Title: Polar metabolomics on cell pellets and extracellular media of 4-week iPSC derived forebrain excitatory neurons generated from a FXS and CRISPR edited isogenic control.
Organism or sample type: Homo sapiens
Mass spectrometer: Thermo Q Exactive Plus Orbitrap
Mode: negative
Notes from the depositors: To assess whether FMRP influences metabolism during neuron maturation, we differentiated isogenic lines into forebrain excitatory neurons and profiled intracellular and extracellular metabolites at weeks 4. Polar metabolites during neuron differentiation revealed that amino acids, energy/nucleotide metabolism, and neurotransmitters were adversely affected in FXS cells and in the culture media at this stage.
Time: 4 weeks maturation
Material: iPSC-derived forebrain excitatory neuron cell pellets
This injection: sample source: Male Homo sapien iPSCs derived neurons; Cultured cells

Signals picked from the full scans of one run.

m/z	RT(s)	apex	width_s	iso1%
164.057	966	2.1e5	16	-
186.042	966	2.1e5	10	-
217.084	966	2.1e5	29	-
168.077	966	2.1e5	29	-
209.068	966	2.0e5	27	-
197.083	966	2.0e5	27	-
198.042	966	1.9e5	9	-
201.089	966	1.9e5	29	-
156.031	966	1.7e5	10	-
285.111	968	2.4e5	9	-
248.079	968	1.9e5	13	-
195.905	972	3.0e5	29	-
272.884	972	1.8e5	25	-
169.097	974	1.8e5	171	-
228.089	977	6.7e5	19	-
161.082	977	4.7e5	17	-
165.077	977	4.3e5	16	-
194.057	977	3.1e5	29	-
149.082	977	2.3e5	17	-
271.095	977	2.1e5	19	-
188.082	977	2.1e5	27	-
207.052	977	2.1e5	29	-
160.070	977	1.8e5	29	-
96.044	977	1.8e5	32	-
119.043	977	1.8e5	16	-
158.054	977	1.8e5	30	-
165.030	977	1.7e5	9	-
149.071	977	1.7e5	30	-
158.035	978	6.4e5	29	-
199.062	978	5.9e5	17	-
226.073	978	4.8e5	16	4
218.068	978	4.3e5	16	-
219.088	978	4.0e5	30	-
229.084	978	4.0e5	18	-
147.055	978	3.5e5	13	-
144.019	978	3.5e5	14	-
243.100	978	3.5e5	19	-
146.046	978	3.5e5	14	-
148.062	978	2.8e5	30	-
174.041	978	2.8e5	24	-
